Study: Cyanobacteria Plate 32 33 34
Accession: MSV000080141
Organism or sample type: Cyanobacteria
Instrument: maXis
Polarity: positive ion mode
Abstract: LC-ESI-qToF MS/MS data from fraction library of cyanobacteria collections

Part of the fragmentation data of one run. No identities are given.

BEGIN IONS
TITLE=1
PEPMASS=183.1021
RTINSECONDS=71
144.988 100
123.991 44
134.920 28
114.986 21
145.988 17
153.994 15
150.952 13
105.979 12
143.991 12
168.961 10
116.910 10
149.945 10
154.996 10
167.955 9
END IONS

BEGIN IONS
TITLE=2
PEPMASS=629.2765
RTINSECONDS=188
629.273 100
345.166 25
413.176 20
305.159 9
440.189 9
627.261 9
217.106 7
439.199 7
159.113 7
346.174 6
627.333 6
385.152 6
273.148 5
331.133 5
END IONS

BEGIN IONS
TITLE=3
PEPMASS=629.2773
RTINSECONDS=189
629.277 100
439.192 23
413.180 20
345.169 18
414.184 11
327.146 9
289.145 9
413.240 7
440.191 7
135.083 5
335.134 5
411.162 5
280.030 5
END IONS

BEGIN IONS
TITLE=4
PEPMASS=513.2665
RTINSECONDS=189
513.267 100
109.060 9
301.045 8
441.208 8
300.039 5
END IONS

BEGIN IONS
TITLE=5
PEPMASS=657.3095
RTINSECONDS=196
657.309 100
413.177 14
441.212 12
467.221 11
245.139 8
414.188 6
442.211 6
439.194 6
440.194 5
217.112 5
443.192 4
585.254 4
173.082 3
243.107 3
END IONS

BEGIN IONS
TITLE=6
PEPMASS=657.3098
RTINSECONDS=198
657.309 100
441.209 11
345.161 8
413.175 8
214.148 6
439.196 6
467.223 5
139.110 5
217.138 4
369.152 4
417.141 4
175.112 4
356.165 4
END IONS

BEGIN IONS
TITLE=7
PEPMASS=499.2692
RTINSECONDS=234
499.269 100
383.203 4
187.103 3
497.335 3
END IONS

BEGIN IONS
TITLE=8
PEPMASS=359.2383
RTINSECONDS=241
359.240 100
357.205 16
END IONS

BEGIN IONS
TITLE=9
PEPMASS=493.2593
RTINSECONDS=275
135.080 100
493.259 39
107.051 30
136.084 23
209.115 22
325.182 22
173.098 16
327.188 7
161.094 5
END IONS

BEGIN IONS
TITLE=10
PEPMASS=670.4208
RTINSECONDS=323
670.422 100
668.332 9
END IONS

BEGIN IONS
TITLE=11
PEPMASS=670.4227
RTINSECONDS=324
670.422 100
667.483 11
243.118 9
668.444 6
216.097 6
END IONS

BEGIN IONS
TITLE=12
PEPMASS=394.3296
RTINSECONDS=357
394.330 100
317.209 11
392.316 6
376.223 3
END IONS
